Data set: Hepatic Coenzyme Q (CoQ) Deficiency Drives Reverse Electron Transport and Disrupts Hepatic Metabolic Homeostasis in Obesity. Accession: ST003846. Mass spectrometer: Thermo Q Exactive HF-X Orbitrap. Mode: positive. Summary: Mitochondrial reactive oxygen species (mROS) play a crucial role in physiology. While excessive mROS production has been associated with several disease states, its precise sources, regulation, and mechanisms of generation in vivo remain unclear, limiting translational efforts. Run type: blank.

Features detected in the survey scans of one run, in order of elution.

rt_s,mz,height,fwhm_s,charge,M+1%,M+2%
711,382.301,1.4e4,34,-,-,-
711,139.988,1.1e4,37,-,-,-
711,195.018,1.1e4,18,-,-,-
711,186.186,1.0e4,20,-,-,-
711,336.153,1.0e4,19,-,-,-
711,210.957,9.7e3,7,-,-,-
711,277.201,9.6e3,17,-,-,-
711,372.231,8.9e3,7,-,-,-
712,223.116,1.3e4,21,-,-,-
712,121.029,9.9e3,8,-,-,-
712,147.013,9.3e3,25,-,-,-
714,229.236,1.2e4,16,-,-,-
715,114.114,1.3e4,33,-,-,-
715,298.111,8.8e3,16,-,-,-
716,188.092,9.6e3,21,-,-,-
716,240.919,9.3e3,10,-,-,-
716,353.267,8.8e3,24,-,-,-
716,189.998,7.9e3,13,-,-,-
718,151.087,8.6e3,16,-,-,-
719,152.107,1.1e4,27,-,-,-
719,145.097,1.0e4,13,-,-,-
719,265.887,9.9e3,34,-,-,-
721,126.092,1.3e4,62,-,-,-
721,222.080,1.2e4,7,-,-,-
721,252.207,1.1e4,25,-,-,-
721,148.095,1.1e4,30,-,-,-
721,152.127,1.1e4,26,-,-,-
721,153.139,9.1e3,12,-,-,-
722,183.150,1.3e4,49,-,-,-
722,225.197,9.5e3,14,-,-,-
724,87.092,1.2e4,53,-,-,-
724,143.118,8.5e3,39,-,-,-
724,146.081,8.1e3,11,-,-,-
725,148.112,1.1e4,13,-,-,-
725,281.090,9.9e3,9,-,-,-
726,170.118,1.2e4,87,-,-,-
726,302.197,1.1e4,17,-,-,-
726,182.166,1.0e4,25,-,-,-
726,352.876,9.4e3,17,-,-,-
726,316.212,9.3e3,10,-,-,-
